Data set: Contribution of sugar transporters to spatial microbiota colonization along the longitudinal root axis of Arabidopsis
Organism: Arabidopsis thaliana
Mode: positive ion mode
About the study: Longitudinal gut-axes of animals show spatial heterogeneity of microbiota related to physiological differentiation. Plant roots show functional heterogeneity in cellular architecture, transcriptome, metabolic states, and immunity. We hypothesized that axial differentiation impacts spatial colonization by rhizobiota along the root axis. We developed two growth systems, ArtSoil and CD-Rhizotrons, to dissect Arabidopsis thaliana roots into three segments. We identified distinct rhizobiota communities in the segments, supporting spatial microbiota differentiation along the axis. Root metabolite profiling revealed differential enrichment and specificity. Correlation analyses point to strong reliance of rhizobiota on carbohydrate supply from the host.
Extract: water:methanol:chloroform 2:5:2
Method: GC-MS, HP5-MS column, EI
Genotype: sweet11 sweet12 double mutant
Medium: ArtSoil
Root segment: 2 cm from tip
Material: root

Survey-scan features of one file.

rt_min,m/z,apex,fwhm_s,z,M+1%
6.63,83.1,1.5e4,1,-,-
6.63,159.1,1.0e4,1,-,-
6.63,71.1,3.0e4,1,-,-
6.63,85.1,1.8e4,2,-,-
6.63,70.1,1.1e4,2,-,-
6.63,113.1,1.0e4,1,1,15
6.68,187.1,4.0e4,1,1,17
6.68,103.0,2.7e4,2,1,14
6.70,116.1,1.4e5,1,1,12
6.70,71.1,1.1e4,2,-,-
6.87,102.1,2.7e4,1,-,-
6.88,169.1,3.9e4,2,1,11
6.88,154.1,3.6e4,2,-,-
6.88,83.1,3.3e4,2,1,10
6.88,97.1,3.1e4,2,1,15
6.88,87.1,1.7e4,2,-,-
6.88,139.1,1.5e4,2,-,-
6.88,82.1,1.4e4,2,-,-
6.88,126.0,1.3e4,2,-,-
6.88,96.1,1.1e4,2,-,-
6.92,281.0,2.8e4,1,-,-
6.95,169.1,3.7e4,2,1,13
6.95,83.1,3.5e4,2,-,-
6.95,154.1,3.4e4,2,1,12
6.95,97.1,3.2e4,2,1,14
6.95,87.1,1.6e4,2,-,-
6.95,139.1,1.3e4,2,-,-
6.95,126.1,1.3e4,2,-,-
6.95,82.1,1.3e4,2,-,-
6.95,96.0,1.1e4,2,-,-
6.98,251.0,1.2e4,2,1,24
7.00,84.1,7.4e4,2,1,8
7.00,183.1,3.9e4,2,-,-
7.00,142.1,2.0e4,2,-,-
7.00,265.1,5.9e4,2,1,17
7.00,226.1,4.3e4,1,1,15
7.00,211.1,2.2e4,1,-,-
7.08,152.0,6.5e4,1,1,12
7.08,167.1,2.2e4,1,1,15
7.13,147.1,2.9e6,2,1,17
7.13,73.1,1.7e6,2,1,10
7.13,133.0,1.0e6,2,1,17
7.13,220.1,7.8e5,1,1,18
7.13,235.1,7.6e5,1,1,20
7.13,146.1,4.2e5,2,-,-
7.13,160.0,2.6e5,2,1,15
7.13,86.0,2.3e5,2,1,13
7.13,72.1,1.9e5,2,-,-
7.13,131.0,1.8e5,2,-,-
7.13,100.0,1.7e5,2,1,12
7.13,89.0,1.7e5,2,1,9
7.13,103.0,1.4e5,2,1,13
7.13,205.1,1.3e5,1,1,18
7.13,190.1,1.2e5,2,1,18
7.13,174.0,8.7e4,1,1,22
7.13,117.0,6.3e4,2,-,-
7.13,132.0,6.1e4,2,-,-
7.13,119.0,5.4e4,2,1,15
7.13,163.0,5.0e4,2,1,21
7.13,70.0,4.1e4,2,-,-
7.13,115.0,2.8e4,2,-,-
7.13,118.0,2.5e4,2,-,-
7.13,66.0,2.5e4,2,-,-
7.13,116.0,2.0e4,2,-,-
7.13,61.0,1.9e4,2,1,7
7.13,144.0,1.7e4,2,-,-
7.13,71.1,1.5e4,2,-,-
7.13,188.0,1.3e4,2,-,-
7.13,158.0,1.2e4,2,-,-
7.16,355.1,1.7e4,2,1,31
7.16,267.0,1.3e4,1,1,25
7.16,155.0,3.1e4,2,1,17
7.21,71.1,2.1e4,2,-,-
7.28,86.1,3.3e4,1,1,8
7.39,187.1,1.4e4,2,1,15
7.47,180.0,5.0e4,1,1,15
7.47,165.0,1.6e4,1,1,14
7.52,281.0,1.1e5,2,1,28
7.52,369.1,4.1e4,2,1,39
7.52,207.0,1.2e4,1,1,22
7.52,265.0,1.2e4,1,1,28
7.52,86.1,2.0e4,2,1,14
7.57,241.0,4.9e4,1,1,18
7.68,132.1,2.6e5,1,1,13
7.68,73.1,1.8e5,2,1,10
7.68,89.0,3.3e4,2,1,11
7.68,102.1,1.2e4,1,-,-
7.69,211.0,1.7e4,1,1,15
7.73,71.1,1.1e5,1,-,-
7.73,85.1,7.5e4,1,1,7
7.73,70.1,2.5e4,2,-,-
7.73,170.2,2.0e4,1,1,16
7.73,99.1,1.8e4,1,-,-
7.73,84.1,1.7e4,2,-,-
7.73,98.1,1.7e4,1,-,-
7.73,112.1,1.3e4,1,-,-
7.74,113.1,1.5e4,1,1,13
7.81,112.1,1.0e4,2,-,-
7.89,71.1,1.3e4,2,-,-
7.92,73.1,2.0e5,1,1,9
7.93,228.1,2.8e5,1,1,13
7.93,184.0,1.3e5,1,1,12
7.93,134.0,9.0e4,2,1,11
7.93,110.0,7.0e4,1,1,5
7.93,72.1,1.3e4,2,-,-
7.93,285.1,1.2e4,2,1,19
7.93,117.0,1.0e4,3,-,-
7.96,281.0,1.7e4,1,1,26
7.99,71.1,1.3e4,1,-,-
7.99,144.1,1.0e5,2,1,14
7.99,218.1,2.2e4,2,-,-
8.03,169.0,1.1e4,1,1,21
8.16,281.0,5.7e4,1,1,27
8.16,369.1,1.9e4,1,1,38
8.17,189.1,6.9e4,2,1,19
8.17,171.1,6.2e4,2,1,18
8.17,99.0,1.4e4,2,-,-
8.17,146.1,9.9e3,2,-,-
8.19,174.1,1.0e4,2,-,-
8.28,73.1,8.4e4,2,1,10
8.28,117.1,4.0e4,1,1,15
8.28,180.1,1.9e4,1,1,17
8.28,116.1,1.8e4,1,-,-
8.28,103.0,1.1e4,2,-,-
8.28,131.1,5.4e4,2,1,15
8.28,106.0,9.9e3,2,-,-
8.32,179.0,5.0e4,1,-,-
8.32,135.0,2.6e4,2,1,17
8.32,105.0,2.6e4,2,-,-
8.33,110.0,1.6e4,2,1,8
8.35,71.1,1.4e4,5,-,-
8.42,65.1,1.3e4,2,-,-
8.42,175.1,4.4e5,2,1,14
8.42,190.2,7.9e4,2,1,16
8.42,91.0,2.0e4,2,1,12
8.42,66.0,1.3e4,2,-,-
8.42,80.0,1.3e4,2,-,-
8.42,115.0,1.2e4,2,-,-
8.42,119.1,1.0e4,2,1,11
8.45,116.0,1.1e4,2,-,-
8.45,132.1,1.3e4,2,-,-
8.45,85.1,2.3e4,2,1,12
8.45,71.1,1.7e4,2,-,-
8.46,201.1,2.7e4,1,1,18
8.46,117.0,1.7e4,2,-,-
8.50,131.0,2.4e4,2,-,-
8.52,84.1,3.1e4,2,-,-
8.57,174.1,1.1e5,1,1,19
8.57,100.1,1.2e4,2,-,-
8.57,86.0,1.1e4,2,-,-
8.62,158.1,4.0e4,1,1,14
8.64,71.1,4.1e4,2,-,-
8.64,85.1,3.0e4,2,-,-
8.65,218.1,2.4e4,1,-,-
8.65,204.1,1.2e4,1,-,-
8.65,117.0,6.5e4,2,1,16
8.65,103.0,5.4e4,2,-,-
8.66,301.1,1.6e6,1,1,18
8.66,73.1,1.4e6,2,1,9
8.66,207.0,5.3e5,1,1,21
8.66,147.1,4.1e5,2,1,16
8.66,133.0,3.9e5,2,1,18
8.66,193.0,3.7e5,1,1,19
8.66,191.0,3.0e5,1,1,22
8.66,211.0,2.6e5,1,1,16
8.66,225.0,2.5e5,1,1,18
8.66,205.1,1.6e5,2,1,24
8.66,135.0,1.4e5,2,1,13
8.66,131.0,1.1e5,2,-,-
8.66,189.0,8.9e4,1,1,23
8.66,151.0,8.2e4,2,1,12
8.66,227.0,8.0e4,1,1,16
8.66,115.0,5.5e4,2,-,-
8.66,119.0,5.3e4,2,-,-
8.66,181.0,5.3e4,1,1,15
8.66,177.0,4.4e4,2,-,-
8.66,137.0,4.3e4,2,1,11
8.66,179.0,4.0e4,1,-,-
8.66,164.9,3.6e4,1,1,18
8.66,121.0,3.6e4,2,1,10
8.66,105.0,2.6e4,2,-,-
8.66,132.1,2.3e4,2,-,-
8.66,166.9,2.0e4,1,1,14
8.66,163.0,1.9e4,2,1,20
8.66,87.0,1.5e4,2,-,-
8.66,61.0,1.4e4,2,1,9
8.66,178.0,1.3e4,2,-,-
8.66,239.0,1.2e4,1,1,22
8.66,145.0,1.1e4,2,-,-
8.66,116.0,1.1e4,2,-,-
8.66,89.0,1.1e4,2,-,-
8.66,104.0,1.0e4,2,-,-
8.66,120.0,1.0e4,2,-,-
8.66,180.0,1.0e4,2,-,-
8.66,175.0,9.9e3,2,-,-
8.66,299.1,8.4e6,2,-,-
8.66,300.1,2.9e6,1,-,-
8.66,314.1,2.2e6,1,1,26
8.66,283.0,6.7e5,1,1,24
8.66,269.0,7.9e4,2,1,23
8.66,221.1,6.9e4,1,1,26
8.66,253.0,3.5e4,1,1,24
8.66,267.0,3.3e4,1,1,27
8.66,255.0,3.0e4,1,1,19
8.66,197.0,1.5e4,1,1,15
8.71,130.0,2.4e4,2,-,-
8.71,146.1,2.2e4,1,-,-
8.73,71.1,1.0e4,2,-,-
8.79,183.0,1.3e4,1,-,-
8.83,180.0,1.3e4,1,1,14
8.87,158.1,2.5e4,2,1,15
9.02,174.1,6.4e4,1,1,19
9.02,248.1,1.4e4,2,-,-
9.03,147.1,2.2e5,2,1,16
9.03,73.1,6.0e4,3,-,-
9.04,247.1,2.6e4,1,-,-
9.09,341.0,2.1e4,2,1,36
9.09,429.1,1.2e4,1,1,40
9.14,71.1,1.9e4,2,-,-
9.14,131.0,1.3e4,2,-,-
9.14,85.1,1.3e4,2,-,-
9.27,227.1,1.1e4,1,1,16
9.28,189.1,1.2e4,1,1,19
9.28,292.1,1.0e4,1,1,28
9.33,184.0,1.5e4,2,-,-
9.37,245.1,2.8e4,1,1,24
9.51,215.1,3.3e4,1,1,18
9.51,145.1,3.7e5,1,1,9
9.51,115.1,3.5e5,1,1,9
9.51,97.1,3.2e5,1,1,9
9.51,127.1,2.0e5,1,-,-
9.51,129.1,1.4e5,2,1,15
9.51,69.1,1.1e5,2,-,-
9.51,111.1,7.3e4,2,1,12
9.51,128.1,7.0e4,1,-,-
9.51,109.1,6.9e4,1,-,-
9.51,71.1,4.4e4,2,-,-
9.51,72.1,4.4e4,2,-,-
9.51,83.1,3.1e4,2,-,-
9.51,87.1,2.7e4,2,1,11
9.51,85.1,2.4e4,1,-,-
9.51,113.1,2.2e4,1,-,-
9.51,114.1,2.1e4,2,-,-
9.51,84.1,2.1e4,1,-,-
9.51,110.1,1.6e4,2,-,-
9.51,96.1,1.4e4,2,-,-
9.51,70.1,1.4e4,2,-,-
9.51,95.1,1.3e4,2,-,-
9.51,82.1,1.2e4,1,-,-
9.52,201.2,2.4e4,1,1,17
9.60,193.0,1.0e4,1,1,18
9.60,73.1,1.1e5,2,1,10
9.60,100.0,3.2e4,1,-,-
9.60,188.1,2.8e4,1,-,-
9.60,189.1,1.2e4,1,-,-
9.60,116.0,1.1e4,1,-,-
9.60,204.1,2.9e5,1,1,19
9.60,218.1,1.7e5,1,1,19
9.60,278.1,2.0e4,1,1,27
9.60,306.1,1.3e4,1,1,33
9.60,133.0,1.1e4,2,-,-
9.64,156.1,1.8e4,1,1,14
9.72,141.1,1.3e4,2,1,19
9.82,117.1,2.3e4,1,1,16
9.82,306.1,1.1e4,1,-,-
9.83,201.1,2.1e4,2,1,17
9.83,145.1,1.0e4,2,-,-
9.90,73.1,8.5e4,2,1,10
9.90,219.1,8.4e4,1,1,25
9.90,117.1,4.8e4,2,1,13
9.90,291.1,3.6e4,1,-,-
9.90,101.0,2.0e4,2,-,-
9.90,129.0,1.1e4,2,-,-
9.90,100.0,1.1e4,2,-,-
9.90,218.1,9.1e4,1,-,-
9.90,292.1,2.3e4,1,-,-
9.90,128.1,1.4e4,2,-,-
9.91,71.1,6.4e4,2,1,12
9.91,85.1,5.2e4,2,1,11
9.91,99.1,1.5e4,2,-,-
9.91,70.1,1.3e4,2,-,-
9.99,221.1,2.5e4,1,1,26
10.03,201.1,2.7e4,2,1,20
10.04,145.1,1.1e4,1,-,-
10.07,220.1,1.0e4,2,-,-
10.22,73.1,5.2e4,2,1,11
10.22,160.1,4.7e4,1,1,12
10.22,130.0,2.2e4,2,-,-
10.22,117.0,1.5e4,1,-,-
10.22,116.1,1.3e4,1,-,-
10.39,218.1,4.6e4,1,1,20
10.46,243.1,2.6e4,2,1,22
10.78,155.1,2.5e4,2,1,17
10.89,281.0,2.4e4,2,1,30
10.92,72.1,1.3e4,2,-,-
10.92,147.1,4.3e5,2,1,16
10.92,73.1,3.7e5,2,1,9
10.92,233.1,1.9e5,2,1,21
10.92,245.1,1.0e5,2,1,21
10.92,189.1,7.7e4,2,-,-
10.92,190.1,6.4e4,2,-,-
10.92,133.0,5.4e4,2,-,-
10.92,191.1,5.1e4,2,1,23
10.92,175.0,4.6e4,2,1,19
10.92,335.1,4.1e4,2,1,30
10.92,265.1,2.9e4,2,1,24
10.92,101.0,2.9e4,2,1,13
10.92,217.1,2.8e4,2,1,22
10.92,117.0,2.4e4,2,1,15
10.92,263.1,2.2e4,2,1,28
10.92,131.0,2.1e4,2,-,-
10.92,319.1,1.5e4,2,1,27
10.92,221.1,1.3e4,2,1,27
10.93,307.1,3.4e4,2,1,29
10.93,171.0,2.3e4,2,-,-
10.93,306.1,1.7e4,2,-,-
10.93,143.0,1.4e4,2,1,15
11.02,174.1,1.6e4,2,1,19
11.03,73.1,4.5e4,3,-,-
11.03,117.1,2.4e4,2,1,16
11.03,116.1,1.5e4,2,-,-
11.11,159.1,1.4e5,2,1,16
11.11,73.1,8.6e4,2,1,11
11.11,155.1,7.5e4,2,1,11
11.11,83.1,7.3e4,2,1,9
11.11,97.1,6.6e4,2,1,10
11.11,75.0,5.4e4,2,1,10
11.11,216.1,5.3e4,2,1,24
11.11,245.1,4.4e4,2,1,23
11.11,215.1,4.2e4,2,-,-
11.11,143.0,4.0e4,2,1,17
11.11,69.1,3.2e4,2,-,-
11.11,117.0,2.9e4,2,1,12
11.11,139.1,2.7e4,2,1,12
11.11,231.1,1.9e4,2,1,22
11.11,213.1,1.9e4,2,-,-
11.11,125.1,1.9e4,2,-,-
11.11,111.1,1.8e4,2,1,14
11.11,127.1,1.6e4,2,-,-
11.11,129.0,1.3e4,2,-,-
11.11,109.1,1.1e4,2,-,-
11.11,229.1,1.1e4,2,1,23
11.13,191.0,1.1e4,2,1,19
11.23,176.1,1.7e4,2,1,22
11.23,217.1,1.7e4,2,-,-
11.25,232.1,4.4e5,2,1,21
11.25,218.1,8.0e4,2,1,21
11.25,100.1,6.0e4,2,1,13
11.25,202.1,3.5e4,2,1,21
11.25,188.1,3.4e4,1,-,-
11.25,117.0,1.9e4,2,1,14
11.25,133.0,1.8e4,3,-,-
11.25,306.1,1.3e4,2,1,32
11.25,216.1,1.3e4,2,-,-
11.25,73.1,2.2e5,3,1,10
11.25,149.0,1.5e4,4,1,12
11.26,230.1,5.3e4,2,1,24
11.27,156.1,6.0e5,2,1,14
11.27,258.1,7.2e4,2,1,21
11.28,84.0,3.3e4,2,-,-
11.32,86.0,1.0e4,2,-,-
11.33,174.1,1.5e5,2,1,19
11.33,304.1,4.7e4,2,1,30
11.38,117.0,2.4e4,2,1,12
11.38,83.1,1.5e4,2,-,-
11.38,157.0,1.4e4,2,-,-
11.38,115.1,1.0e4,2,-,-
11.39,173.1,5.1e4,2,1,19
11.39,155.1,3.7e4,2,-,-
11.39,97.1,3.4e4,2,1,9
11.39,229.1,1.8e4,2,1,23
11.39,245.1,1.8e4,2,1,23
11.39,159.1,1.7e4,2,1,16
11.39,213.1,1.3e4,2,1,19
11.39,111.1,1.1e4,2,1,15
11.39,231.1,1.6e4,2,1,20
11.40,314.1,1.7e4,2,1,32
11.46,263.2,1.8e5,2,1,23
11.46,278.2,2.8e4,2,1,27
11.51,239.0,1.7e4,2,1,21
11.62,221.1,1.5e4,2,-,-
11.69,217.1,1.3e4,2,1,19
11.78,130.1,1.4e4,11,-,-
11.79,383.2,2.4e4,2,1,29
11.79,363.1,2.2e4,2,1,23
11.80,133.1,1.6e4,2,-,-
11.80,148.1,1.9e5,2,1,15
11.80,174.1,8.1e4,2,1,13
11.92,159.1,1.7e4,2,1,15
12.04,342.2,3.7e4,1,1,35
12.04,239.0,2.7e4,1,1,20
12.18,128.1,5.5e4,2,-,-
12.18,156.1,4.2e4,2,1,18
12.18,84.0,1.7e4,2,-,-
12.18,218.1,1.3e4,2,-,-
12.18,129.1,1.2e4,2,-,-
12.18,100.0,1.1e4,2,-,-
12.18,133.0,1.0e4,2,-,-
12.18,246.1,2.7e5,2,1,22
12.18,73.1,8.7e4,2,1,12
